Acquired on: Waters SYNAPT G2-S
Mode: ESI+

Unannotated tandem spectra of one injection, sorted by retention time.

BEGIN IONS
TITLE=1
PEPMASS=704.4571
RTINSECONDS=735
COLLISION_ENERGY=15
129.1208 65
350.2139 45
474.8942 46
482.0880 76
503.9112 43
505.3126 51
525.8389 54
561.0445 42
658.4050 51
678.0064 46
680.5386 53
687.6250 49
688.7417 76
691.0406 74
691.2543 51
691.9186 55
700.9130 53
702.8527 100
END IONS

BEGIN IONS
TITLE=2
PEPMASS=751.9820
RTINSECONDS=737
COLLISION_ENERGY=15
122.9281 61
474.5512 67
565.8492 89
569.3315 60
595.5276 63
612.6959 58
662.4358 70
673.8129 75
676.1730 61
677.6708 67
688.3033 100
692.6708 62
725.3334 62
729.4576 84
731.9680 71
734.8736 62
737.9893 57
740.8605 59
END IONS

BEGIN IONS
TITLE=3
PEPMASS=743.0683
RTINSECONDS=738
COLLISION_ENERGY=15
253.1635 93
417.2561 100
455.2784 48
455.3067 64
566.6230 48
581.1833 59
595.6233 57
606.5825 51
622.8821 69
639.5955 64
657.8940 51
689.0831 51
695.9518 62
716.7823 50
717.5139 50
725.2346 67
729.4593 61
733.1235 51
END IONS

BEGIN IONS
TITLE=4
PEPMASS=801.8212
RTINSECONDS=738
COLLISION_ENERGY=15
472.0930 56
473.6708 56
541.0032 47
557.3733 61
558.3337 49
576.3471 42
615.0438 62
653.0620 58
663.0605 53
672.0152 52
694.7716 57
735.5814 56
771.5074 54
776.2817 92
778.1946 44
785.4740 100
793.3589 57
801.8297 78
END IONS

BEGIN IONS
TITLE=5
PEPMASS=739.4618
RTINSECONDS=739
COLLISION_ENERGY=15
434.7769 36
464.0345 30
475.0430 29
512.8043 34
566.2695 40
569.0698 74
613.3781 37
641.7335 37
643.6701 44
646.0724 29
646.1536 29
648.7122 33
695.9647 67
718.4482 51
718.6531 33
720.5416 29
734.9471 34
739.4653 100
END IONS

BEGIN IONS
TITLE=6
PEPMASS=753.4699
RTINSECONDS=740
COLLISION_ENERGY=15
373.2270 25
458.9980 35
491.1126 34
548.7708 51
623.7520 24
667.4008 27
681.9095 24
721.3095 25
725.9762 24
733.4679 26
738.5988 32
740.6660 53
743.6888 24
745.5887 35
747.4722 56
748.0161 90
750.1132 31
753.4677 100
END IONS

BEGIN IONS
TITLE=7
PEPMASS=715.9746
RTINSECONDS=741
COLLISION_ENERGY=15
133.0865 47
377.2180 44
402.2471 34
524.3324 36
555.0983 49
582.0266 36
590.1381 53
625.1962 49
639.3806 55
649.4098 88
654.7518 67
671.8188 50
674.9216 39
700.8278 42
703.2442 41
709.1481 43
714.4546 48
715.9683 100
END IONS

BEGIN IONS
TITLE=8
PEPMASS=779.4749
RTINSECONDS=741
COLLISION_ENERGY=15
442.2692 64
563.3504 54
599.8647 85
599.8815 52
637.9025 54
660.1809 57
723.8036 54
724.6430 61
731.9875 77
740.4778 61
749.2847 93
751.4834 61
762.4429 97
764.8734 63
765.4710 100
773.8609 65
775.7249 89
779.4681 70
END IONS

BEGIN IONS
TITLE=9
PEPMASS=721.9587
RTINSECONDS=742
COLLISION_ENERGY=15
405.9182 53
524.3348 54
555.8895 60
570.6897 52
598.3638 88
605.3831 65
606.6315 61
629.7424 100
665.1930 54
676.1550 63
692.5920 55
706.6049 51
711.4379 85
711.4628 65
711.6078 56
711.7792 61
712.0509 51
715.4474 61
END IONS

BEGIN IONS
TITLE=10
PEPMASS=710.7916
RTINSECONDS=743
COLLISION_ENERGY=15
388.2397 53
431.2564 50
451.5137 57
461.2816 94
507.0606 58
561.3668 50
563.8536 85
588.8797 52
612.8119 57
617.0690 52
638.0602 100
660.8673 52
674.4037 58
683.9965 85
689.9342 80
699.9313 87
703.7082 68
704.5473 62
END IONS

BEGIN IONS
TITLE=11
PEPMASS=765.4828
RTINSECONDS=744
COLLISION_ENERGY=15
315.8712 36
513.9818 48
645.4182 42
651.1358 40
689.3498 39
698.9315 57
725.0796 91
730.3271 39
730.9474 47
740.9644 38
745.3630 52
746.9177 100
751.1032 38
751.8068 40
753.3118 38
756.5680 42
758.1340 73
765.4763 39
END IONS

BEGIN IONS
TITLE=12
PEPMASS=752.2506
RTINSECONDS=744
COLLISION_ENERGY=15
319.7070 41
489.3115 55
533.3201 41
544.3206 56
544.5808 57
545.4938 67
621.7909 69
626.0605 57
630.7293 49
640.4031 57
674.7589 51
679.1054 42
694.6188 74
711.4332 100
714.3107 53
721.2204 51
737.8802 44
747.9725 89
END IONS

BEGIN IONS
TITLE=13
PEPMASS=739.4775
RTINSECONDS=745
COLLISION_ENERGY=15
89.0605 86
227.1208 43
301.8564 58
524.9602 67
558.3423 42
572.0214 42
619.2375 53
658.0734 45
659.6187 55
662.8994 67
666.9157 73
705.8009 85
711.3207 42
711.6371 45
717.8814 100
726.7110 42
730.4617 87
739.4753 97
END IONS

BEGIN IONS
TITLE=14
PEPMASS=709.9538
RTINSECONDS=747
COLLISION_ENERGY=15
257.1317 44
359.2268 56
390.7281 49
489.6992 47
520.1106 72
528.9893 51
545.1012 63
573.3472 54
576.6986 54
578.1760 69
627.1582 97
649.4097 48
680.7692 46
681.2471 54
682.4077 52
698.4291 44
703.3081 100
703.6310 47
END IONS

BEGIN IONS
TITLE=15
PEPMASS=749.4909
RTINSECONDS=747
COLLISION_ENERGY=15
297.6913 71
402.2527 75
409.9984 100
446.0731 76
490.8933 85
540.5767 67
591.3860 85
608.3580 81
657.3998 75
661.3939 82
679.9144 100
692.4596 84
694.0098 87
695.4264 67
721.3000 68
733.9642 77
739.3871 63
749.4919 67
END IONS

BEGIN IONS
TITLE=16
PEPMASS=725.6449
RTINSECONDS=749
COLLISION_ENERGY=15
387.2385 35
416.2583 43
462.4185 33
466.2816 35
476.2851 33
545.9479 57
549.1084 41
577.1588 34
633.8116 31
670.9117 56
684.0374 31
688.5718 53
700.4297 40
701.6208 32
711.1063 100
713.4656 34
717.0334 43
724.1448 53
END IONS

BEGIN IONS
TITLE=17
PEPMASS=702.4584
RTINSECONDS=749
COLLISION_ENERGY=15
103.0786 42
437.6609 36
496.8016 36
510.0381 39
524.9791 100
547.0022 61
594.8616 36
607.8652 57
611.4154 55
620.7318 38
623.2106 43
648.5601 59
676.4290 43
679.6809 66
680.4183 51
682.2762 45
694.1224 44
694.2822 35
END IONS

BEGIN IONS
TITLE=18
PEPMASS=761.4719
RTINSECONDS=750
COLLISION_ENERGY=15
426.9344 38
441.2686 38
557.6801 42
597.9647 42
608.3690 67
637.5883 41
650.5845 40
689.4082 40
704.8149 41
730.4578 38
734.8311 61
735.0257 77
740.2605 46
747.2632 40
747.3894 41
749.8131 58
750.9730 100
761.4636 73
END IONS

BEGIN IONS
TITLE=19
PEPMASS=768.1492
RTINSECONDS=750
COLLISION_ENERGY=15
387.8919 48
434.4540 40
446.2627 35
551.1760 41
553.1010 40
572.6855 51
637.0433 45
681.4025 68
718.7264 67
737.2895 38
742.3246 46
747.9525 82
752.7872 47
755.6631 44
757.4890 100
758.2828 42
759.1840 70
760.6456 60
END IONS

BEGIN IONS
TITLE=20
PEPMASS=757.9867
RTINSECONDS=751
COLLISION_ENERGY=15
533.3273 74
565.3338 71
573.9875 74
631.6501 65
647.1155 71
659.3848 61
662.6046 68
668.3328 70
698.2172 72
706.7658 100
730.3160 58
730.4663 88
732.1771 88
743.8703 58
748.4686 61
749.1343 64
751.1757 81
752.5922 63
END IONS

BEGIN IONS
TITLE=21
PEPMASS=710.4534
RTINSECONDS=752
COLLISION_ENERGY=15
291.7546 34
403.2296 39
443.0168 36
451.2473 67
462.7820 40
515.3126 54
533.3118 44
552.0068 34
606.3775 35
606.4052 35
627.7079 33
647.8913 38
648.2574 34
690.4284 35
697.6924 100
700.9467 34
708.8028 35
710.4499 51
END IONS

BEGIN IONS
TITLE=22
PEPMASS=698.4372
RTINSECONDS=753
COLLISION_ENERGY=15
397.9017 86
431.6608 100
451.9240 63
462.2825 62
475.2913 91
490.5564 66
493.9781 68
527.5665 72
533.8257 77
553.3079 63
573.3514 59
586.9564 97
588.9845 63
641.7243 68
682.9289 63
689.1031 74
694.8541 66
696.8435 63
END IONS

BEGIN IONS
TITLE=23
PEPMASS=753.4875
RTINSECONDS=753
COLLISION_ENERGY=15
508.5471 70
539.0128 90
584.3422 59
607.1987 72
622.3801 66
634.3776 81
639.7177 71
650.7340 63
683.6302 84
719.6449 60
720.4374 83
722.8489 62
726.1136 82
731.3295 64
738.0609 91
740.2759 100
742.6401 65
753.4813 76
END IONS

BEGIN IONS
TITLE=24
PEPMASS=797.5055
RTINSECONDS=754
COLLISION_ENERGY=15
273.1753 46
362.3875 44
571.5553 43
585.7673 50
603.0294 49
655.3954 54
665.3979 100
700.0452 43
710.4300 42
726.6934 44
746.8584 61
751.8644 75
767.0884 42
767.9084 93
774.0941 99
784.5005 66
785.9167 47
797.5114 61
END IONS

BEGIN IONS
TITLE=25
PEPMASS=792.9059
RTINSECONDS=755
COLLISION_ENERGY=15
109.0782 67
500.5599 57
573.7343 57
608.8477 90
619.7214 56
625.8687 56
662.1605 100
669.6385 57
685.8157 54
701.6841 49
738.6672 52
752.7305 76
753.4545 67
769.6304 71
770.0079 70
775.9415 94
790.6895 66
791.1749 55
END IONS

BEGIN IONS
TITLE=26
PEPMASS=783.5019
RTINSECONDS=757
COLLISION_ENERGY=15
535.7483 100
544.0046 63
578.0881 62
622.5764 69
644.8917 71
670.9064 67
730.7786 62
745.7242 72
762.8493 68
766.4933 81
770.8141 82
774.8407 67
775.7200 66
778.0658 69
779.6848 72
780.5992 64
781.0828 90
783.4913 87
END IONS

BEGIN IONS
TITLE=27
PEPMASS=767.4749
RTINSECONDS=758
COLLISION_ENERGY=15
525.3177 44
525.3326 48
538.8240 82
612.6824 84
616.7116 46
621.8838 42
644.6290 44
704.0624 51
720.4353 61
725.7915 52
726.5743 69
739.1428 50
755.4711 100
759.4551 44
760.5656 55
765.7210 45
765.7481 61
767.4778 66
END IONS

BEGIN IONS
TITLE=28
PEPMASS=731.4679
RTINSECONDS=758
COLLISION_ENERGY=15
103.0761 77
501.5533 61
539.3135 95
558.3383 61
584.8585 69
588.6888 63
607.3713 58
610.3591 79
628.1521 56
643.2461 62
651.7153 88
674.9085 67
706.2090 74
710.0988 88
710.5495 97
718.4632 58
728.1938 68
731.4684 100
END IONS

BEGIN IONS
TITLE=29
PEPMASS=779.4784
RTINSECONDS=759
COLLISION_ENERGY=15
164.1120 76
184.0734 75
463.2894 62
484.2954 72
504.8921 60
581.3784 60
602.3611 66
610.3512 60
652.1528 56
737.4678 56
737.9431 84
768.0722 69
768.6356 67
770.0780 60
770.6484 73
774.7738 63
776.0447 60
777.8140 100
END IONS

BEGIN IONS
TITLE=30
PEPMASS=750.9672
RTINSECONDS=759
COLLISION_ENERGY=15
431.9337 65
535.7509 100
537.0921 67
633.3875 67
636.5929 78
673.4156 82
699.7700 61
714.4384 69
717.4495 67
725.9046 61
726.0284 67
728.7946 81
738.6671 78
738.7567 67
740.3379 65
740.8448 75
742.4501 79
743.0621 61
END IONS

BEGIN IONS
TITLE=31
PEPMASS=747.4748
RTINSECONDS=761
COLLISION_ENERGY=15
363.2099 61
445.2789 94
547.5482 60
550.8415 56
557.5490 64
651.8932 67
675.5392 76
691.0428 58
695.4255 67
697.9161 63
698.3165 81
708.6566 64
720.4520 83
726.1838 86
727.0535 72
737.8005 79
740.3257 100
747.4823 82
END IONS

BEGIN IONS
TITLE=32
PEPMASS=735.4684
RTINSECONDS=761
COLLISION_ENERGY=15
276.1007 48
331.2014 41
389.0241 44
461.2816 56
494.4731 68
615.1892 46
617.0916 42
645.2852 67
659.3350 50
693.3980 43
697.9210 44
711.5557 100
715.4247 84
716.6075 83
717.3340 83
727.9083 60
728.0965 72
728.6154 70
END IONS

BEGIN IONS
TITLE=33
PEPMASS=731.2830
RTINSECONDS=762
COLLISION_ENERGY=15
227.1280 68
358.7160 100
473.3096 81
490.2283 63
518.8109 89
544.3348 70
547.8275 62
563.8593 92
595.1234 77
614.5406 100
647.0260 77
651.5700 70
661.4112 65
676.9211 63
712.1341 81
718.4071 75
724.4599 66
726.2498 68
END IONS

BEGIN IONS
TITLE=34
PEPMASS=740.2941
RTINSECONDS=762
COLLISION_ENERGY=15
487.4835 48
492.7188 65
515.0847 38
524.7223 55
554.8500 40
563.3611 56
573.9490 52
610.6426 49
616.7686 59
634.7345 43
672.0419 61
677.8887 45
696.1224 100
696.9567 50
698.7010 73
709.0374 50
735.0780 66
738.4654 54
END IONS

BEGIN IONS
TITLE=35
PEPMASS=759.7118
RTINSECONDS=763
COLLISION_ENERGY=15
184.0768 93
233.1284 87
502.2975 90
519.9165 74
564.4710 100
593.2023 81
647.6129 90
668.6711 66
669.9039 50
695.8664 49
704.0083 63
723.4747 48
735.1260 62
738.4557 96
747.7059 57
748.9911 50
750.9536 54
756.4743 59
END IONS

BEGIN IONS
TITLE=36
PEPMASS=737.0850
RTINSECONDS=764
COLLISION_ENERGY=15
441.4599 61
526.1187 38
592.3755 39
595.8986 42
601.0999 42
622.0585 42
625.3879 39
647.3956 37
664.7502 41
677.7471 100
680.2283 39
686.0199 40
700.0359 39
705.4547 40
714.4502 37
731.5807 43
733.6311 41
735.2269 41
END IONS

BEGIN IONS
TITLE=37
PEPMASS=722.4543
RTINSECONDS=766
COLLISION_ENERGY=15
133.0882 68
381.2307 71
412.2633 64
436.2504 93
519.7211 57
531.7219 85
538.6569 63
557.3293 63
559.6013 64
563.3431 58
592.5571 60
641.1541 100
682.9041 58
688.0258 62
708.9461 58
711.9360 66
714.9431 70
720.7753 77
END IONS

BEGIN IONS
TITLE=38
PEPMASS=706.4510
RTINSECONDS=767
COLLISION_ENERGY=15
103.0746 56
133.0862 74
229.1417 74
349.2187 88
368.2185 54
474.6893 54
483.7848 62
503.8167 51
545.5238 86
607.0328 70
611.5087 78
612.7829 91
613.6294 58
628.7044 77
628.9510 100
660.8171 54
661.6214 56
699.7698 58
END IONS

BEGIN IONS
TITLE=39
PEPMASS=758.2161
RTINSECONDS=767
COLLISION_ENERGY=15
184.0764 42
352.1929 41
476.2956 42
507.5610 51
547.8369 56
561.3567 48
572.0845 40
573.3758 39
583.3464 37
619.9886 46
638.8903 47
667.6683 44
691.3962 47
717.2335 40
730.4397 100
749.7083 66
756.2267 67
756.5289 51
END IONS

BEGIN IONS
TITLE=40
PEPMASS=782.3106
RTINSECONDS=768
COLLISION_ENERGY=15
345.8649 38
431.2622 41
468.2753 62
572.1552 55
575.0092 36
585.1104 36
656.3770 37
671.0999 36
672.9164 43
697.7708 41
714.9524 58
723.7039 63
736.1721 98
738.2635 46
751.2957 100
752.8153 58
772.4776 36
775.0291 44
END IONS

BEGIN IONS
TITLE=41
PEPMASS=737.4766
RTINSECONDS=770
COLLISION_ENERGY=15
482.5421 46
497.0604 64
509.9585 51
526.3297 54
549.9813 42
591.3693 41
601.3726 48
608.5397 40
611.3700 42
613.3944 41
622.3679 45
628.3919 43
688.4384 42
694.0406 42
703.4227 100
709.5688 45
720.5558 76
726.2972 45
END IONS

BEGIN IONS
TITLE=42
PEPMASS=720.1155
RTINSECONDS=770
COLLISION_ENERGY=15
103.0756 44
374.9584 36
421.3344 40
430.0592 45
465.8851 32
531.9779 34
542.8217 39
543.1327 41
572.7510 52
590.8749 42
600.7830 45
622.3575 34
636.3860 33
651.7704 61
666.4937 39
691.2643 44
696.1545 100
706.7538 45
END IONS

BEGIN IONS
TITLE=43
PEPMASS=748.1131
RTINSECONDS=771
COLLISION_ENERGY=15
351.3014 45
483.4602 51
524.4433 68
577.3633 68
580.1956 91
600.9242 57
605.7356 45
647.3949 44
673.4092 44
702.1971 52
718.6783 100
723.2606 50
735.0383 43
735.0530 61
737.9785 46
738.6283 97
740.7310 61
744.0828 52
END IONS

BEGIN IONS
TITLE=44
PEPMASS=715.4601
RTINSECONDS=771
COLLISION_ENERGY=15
89.0606 59
414.2496 41
517.1591 100
534.6670 43
550.4396 53
616.7324 54
620.7095 47
629.8721 88
644.3784 50
653.7906 50
679.4250 64
680.4298 46
689.2411 51
694.6663 56
698.4277 56
701.1869 47
706.2631 43
708.1279 52
END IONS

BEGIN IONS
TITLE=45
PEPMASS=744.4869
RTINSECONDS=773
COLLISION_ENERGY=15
86.0613 40
157.1668 41
482.0427 42
484.2954 37
521.4760 46
561.6705 45
611.3733 39
668.4051 40
672.2521 61
697.4415 100
710.2641 56
711.3092 36
713.5117 47
722.7637 64
734.9453 38
739.0060 37
739.1068 98
740.1292 47
END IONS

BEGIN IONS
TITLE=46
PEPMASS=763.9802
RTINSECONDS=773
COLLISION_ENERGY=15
459.9446 55
477.9045 53
489.4652 100
497.0451 48
509.9778 86
524.3440 47
583.3633 55
590.3505 66
611.7013 63
618.6289 47
627.6697 72
663.8655 62
665.0037 51
687.2688 67
730.0510 58
735.8069 65
750.8284 50
758.4749 48
END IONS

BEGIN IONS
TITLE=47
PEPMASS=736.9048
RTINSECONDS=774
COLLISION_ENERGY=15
277.2899 97
411.0424 67
415.2638 62
474.7930 63
511.7962 81
554.5922 62
603.6953 100
613.3728 90
615.9791 77
617.9368 81
626.7292 70
662.1752 61
679.9738 72
695.4159 66
717.4454 63
722.4507 72
723.9250 66
728.0535 70
END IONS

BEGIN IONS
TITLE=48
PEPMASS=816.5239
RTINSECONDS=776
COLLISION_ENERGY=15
298.1770 39
439.9387 42
497.3039 40
502.1007 62
549.3268 58
591.7549 42
597.3564 40
617.3704 37
651.4146 53
672.0105 42
701.1949 49
708.6723 40
732.4499 42
752.9965 46
782.2430 68
799.0079 69
809.9988 100
816.5164 77
END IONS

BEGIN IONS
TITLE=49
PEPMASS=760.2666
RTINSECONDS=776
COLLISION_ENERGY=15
343.2200 57
490.5484 63
495.2882 72
510.9225 63
537.3304 58
606.7180 68
618.3612 72
622.8981 58
642.7892 67
651.3857 77
655.2133 77
668.7982 76
691.1660 70
693.6931 100
709.3266 90
711.8471 75
746.2721 57
750.2897 58
END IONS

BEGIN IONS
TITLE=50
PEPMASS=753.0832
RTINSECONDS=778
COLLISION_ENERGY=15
51.8999 59
169.2044 53
408.2589 50
505.3174 65
634.0683 59
661.6655 70
676.8408 63
678.9242 55
680.7866 76
692.4244 52
711.0250 75
718.7964 59
730.4297 100
738.8824 62
739.9363 56
743.8681 52
744.0278 53
748.4656 69
END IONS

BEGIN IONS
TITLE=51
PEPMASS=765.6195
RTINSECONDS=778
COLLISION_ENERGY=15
448.4109 100
454.2534 91
464.9548 75
478.8048 63
567.9457 57
594.0171 63
603.4322 78
612.6772 79
632.6507 50
651.0157 62
679.4077 52
685.4481 56
686.4377 80
695.7691 62
699.0193 63
724.4508 52
744.8313 55
750.2930 53
END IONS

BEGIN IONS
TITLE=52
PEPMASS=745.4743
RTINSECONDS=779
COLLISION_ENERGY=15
133.0868 67
341.2320 63
344.9711 64
369.2078 79
398.9054 95
511.3397 83
524.3563 68
578.8373 100
584.8567 63
628.3919 66
629.0496 79
653.4108 75
713.2297 80
719.4318 67
724.4711 72
736.4440 66
743.4682 92
745.4680 93
END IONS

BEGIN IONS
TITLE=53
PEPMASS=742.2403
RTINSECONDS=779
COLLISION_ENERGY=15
89.0611 86
394.9840 84
591.6202 64
613.6768 66
621.5151 100
623.6437 59
669.1755 56
679.6646 57
696.9744 59
703.4434 61
714.2864 59
715.8361 84
716.9413 87
719.1397 64
720.2996 89
720.5676 71
726.2938 56
737.8004 57
END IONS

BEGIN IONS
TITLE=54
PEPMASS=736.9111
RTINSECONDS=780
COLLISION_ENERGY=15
404.4518 81
462.0674 70
469.9579 63
523.6607 89
533.3262 61
534.1230 61
548.6626 65
593.1151 61
595.5176 56
601.1580 81
615.8895 56
671.0932 57
673.6644 60
677.2659 87
705.7765 67
709.4438 100
709.6651 57
711.0878 59
END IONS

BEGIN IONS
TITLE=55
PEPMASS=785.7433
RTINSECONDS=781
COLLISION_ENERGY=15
499.3087 48
553.8359 65
559.1103 53
644.6500 66
659.2280 85
667.3980 49
683.2125 49
706.4347 54
709.6788 65
721.4395 63
738.2912 57
755.6989 92
762.6485 56
773.5696 54
774.9597 54
781.2523 53
783.2405 100
784.1090 67
END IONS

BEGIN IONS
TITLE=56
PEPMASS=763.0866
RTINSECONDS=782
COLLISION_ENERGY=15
91.0607 45
425.0074 48
485.2532 44
539.6552 44
555.9988 50
565.5569 44
568.3518 48
599.7161 48
636.1575 56
660.0923 100
680.4050 46
709.5804 49
736.4844 56
745.1024 66
751.4905 44
753.1713 58
754.9776 51
763.0861 66
END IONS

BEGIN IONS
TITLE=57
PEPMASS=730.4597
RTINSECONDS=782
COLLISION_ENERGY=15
310.1888 42
391.9820 42
396.2385 47
455.2694 46
595.4724 33
602.1175 46
609.3709 42
632.3923 46
673.4392 42
681.0849 50
692.8667 68
699.0994 35
701.4406 50
704.7547 33
706.4519 44
711.0208 100
720.0614 53
721.1343 64
END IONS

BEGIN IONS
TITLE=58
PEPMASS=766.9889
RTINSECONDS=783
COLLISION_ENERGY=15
411.4013 25
481.2895 46
566.0266 23
567.9374 30
570.0223 35
596.0995 26
617.8736 40
623.7166 28
651.1890 26
661.0732 34
665.6682 26
668.9096 25
670.6813 65
729.3018 71
734.2717 32
750.4634 31
757.4786 100
760.2573 30
END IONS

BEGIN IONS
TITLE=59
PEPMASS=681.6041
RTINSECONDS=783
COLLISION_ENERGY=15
57.9391 61
335.2114 55
380.2274 65
428.7564 100
480.8730 52
487.2043 57
498.3038 71
498.4229 61
504.9554 78
532.5909 58
546.3573 98
563.9220 56
628.4084 67
638.0054 91
660.6700 96
666.4189 57
668.1899 57
669.8957 75
END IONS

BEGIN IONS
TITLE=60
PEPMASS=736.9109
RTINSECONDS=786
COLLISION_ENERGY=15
336.4046 52
379.8405 43
504.9705 46
554.4934 61
587.6511 58
596.6228 44
632.0385 42
634.0533 45
673.2452 78
677.7040 58
702.0496 50
702.4315 53
706.2120 100
711.6547 49
724.1207 42
727.7367 43
729.4336 77
733.2779 47
END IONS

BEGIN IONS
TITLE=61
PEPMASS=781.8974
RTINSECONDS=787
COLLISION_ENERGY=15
503.5673 57
517.1098 52
612.8209 47
629.3510 65
642.3906 72
648.6353 64
689.6033 68
695.6161 54
706.9341 58
721.5911 49
724.1619 58
725.6118 53
749.6812 58
754.4956 91
763.7293 56
769.5872 100
773.7338 61
781.8928 86
END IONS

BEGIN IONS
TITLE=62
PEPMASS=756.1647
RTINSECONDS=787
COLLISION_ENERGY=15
184.0729 64
505.3242 60
524.0675 71
582.1910 55
595.6834 55
617.4005 72
654.0699 55
673.7441 73
683.6713 52
703.4343 61
717.4512 76
720.7834 62
736.0561 77
739.4520 53
740.1227 96
743.4836 50
746.3350 100
746.4691 55
END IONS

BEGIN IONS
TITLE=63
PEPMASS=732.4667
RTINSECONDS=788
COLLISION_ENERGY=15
397.2504 33
431.2622 38
518.1736 51
552.0991 50
555.3417 36
622.5791 33
648.2796 35
648.8878 38
659.7464 38
663.0177 36
669.4113 40
677.6713 43
713.7258 100
721.2895 44
721.6205 96
723.7923 62
730.6230 37
730.8096 61
END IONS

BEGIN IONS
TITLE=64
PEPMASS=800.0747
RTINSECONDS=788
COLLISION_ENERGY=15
448.7836 91
486.4979 67
513.3167 58
532.3162 54
533.6602 46
573.5508 52
653.3773 56
653.4081 52
654.6536 48
695.7519 58
724.7811 58
736.7975 50
758.6896 48
786.1183 81
787.6937 100
789.6577 56
789.8052 47
791.8640 54
END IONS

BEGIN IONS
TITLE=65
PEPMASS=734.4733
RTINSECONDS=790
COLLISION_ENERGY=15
89.0608 47
526.4948 52
562.3500 57
565.6223 52
603.3821 54
607.0922 56
607.1801 57
620.3765 50
635.5713 61
646.0294 61
676.6354 55
709.7961 49
715.0315 54
720.6710 67
722.6932 66
725.7077 57
726.7897 100
729.6486 65
END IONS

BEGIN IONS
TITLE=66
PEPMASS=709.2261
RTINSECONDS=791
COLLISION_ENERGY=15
500.3065 47
508.3170 57
523.0681 84
531.9883 43
538.8332 100
568.0776 43
568.3466 40
574.1411 42
585.9565 40
600.0387 42
606.1951 43
635.6834 44
667.2637 44
691.6763 51
697.2336 49
698.3041 61
703.8214 48
705.6592 41
END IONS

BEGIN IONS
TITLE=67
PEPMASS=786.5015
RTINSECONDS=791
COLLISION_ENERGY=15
71.9265 36
533.2518 45
547.8402 38
563.0075 39
628.0233 39
640.5472 40
662.1747 48
683.5897 41
695.5854 41
752.1559 37
762.4867 37
771.0594 45
775.7924 55
776.7278 100
777.5930 37
779.2271 36
779.9166 70
781.6876 52
END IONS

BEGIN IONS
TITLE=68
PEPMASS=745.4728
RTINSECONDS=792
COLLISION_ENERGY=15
363.1112 34
420.9980 47
582.2167 37
612.3916 43
621.5126 39
624.4155 39
625.3607 40
641.6542 36
688.2250 35
713.3040 52
714.7747 43
722.3234 39
728.4857 37
729.6013 55
735.4635 36
736.0443 39
742.4407 41
745.4740 100
END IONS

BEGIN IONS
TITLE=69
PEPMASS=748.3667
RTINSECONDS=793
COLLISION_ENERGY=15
553.3425 37
643.1486 37
676.0735 52
710.7019 37
715.5370 56
718.4678 38
719.7902 50
726.5320 49
732.4377 37
734.4860 48
735.9247 49
737.8622 41
738.0206 56
738.8599 48
740.4653 39
742.4620 37
743.5940 100
746.7169 61
END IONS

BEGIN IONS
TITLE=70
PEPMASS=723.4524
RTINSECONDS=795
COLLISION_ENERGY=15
199.0956 14
552.9962 14
554.0677 20
657.7062 16
673.1469 18
686.2379 26
710.0287 20
711.7836 15
713.4360 27
714.2513 16
714.2747 14
715.7677 18
718.7649 18
718.8791 21
719.9459 17
720.5442 15
720.6356 21
723.4617 100
END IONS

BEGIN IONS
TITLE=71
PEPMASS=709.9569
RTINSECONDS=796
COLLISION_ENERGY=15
519.3211 48
534.0326 45
568.4600 62
581.5620 56
585.0289 64
589.3740 43
619.7221 52
622.8862 72
636.3837 45
684.7591 37
689.3273 63
693.0400 67
694.7836 46
702.3627 53
702.9927 100
703.3065 39
704.0199 52
705.2151 69
END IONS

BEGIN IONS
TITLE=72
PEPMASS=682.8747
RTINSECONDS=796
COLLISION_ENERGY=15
122.9249 54
497.8061 100
542.8905 72
604.8862 44
617.1393 50
624.2274 42
626.8698 39
639.8426 38
652.9861 46
657.4196 47
658.8522 48
662.1169 39
662.6665 38
665.3306 57
670.0190 53
675.4030 91
677.4174 81
679.7727 48
END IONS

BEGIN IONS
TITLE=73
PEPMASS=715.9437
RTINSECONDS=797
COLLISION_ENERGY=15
523.0757 55
553.0134 60
629.3386 47
653.3940 45
681.7757 43
696.8591 44
702.2001 44
703.7589 51
704.7672 50
707.0814 54
707.9523 66
708.6477 100
709.0710 99
710.7520 45
712.0574 43
712.2490 70
713.7074 48
715.9517 92
END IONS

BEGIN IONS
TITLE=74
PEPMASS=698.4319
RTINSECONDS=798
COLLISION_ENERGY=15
468.4438 61
564.0566 83
619.3794 99
629.3926 65
642.6805 100
653.4243 68
673.3203 60
678.5306 98
678.7833 68
678.8291 86
682.8868 100
682.9308 62
687.0511 77
688.9199 91
689.6671 68
691.3074 71
694.2241 75
694.2479 80
END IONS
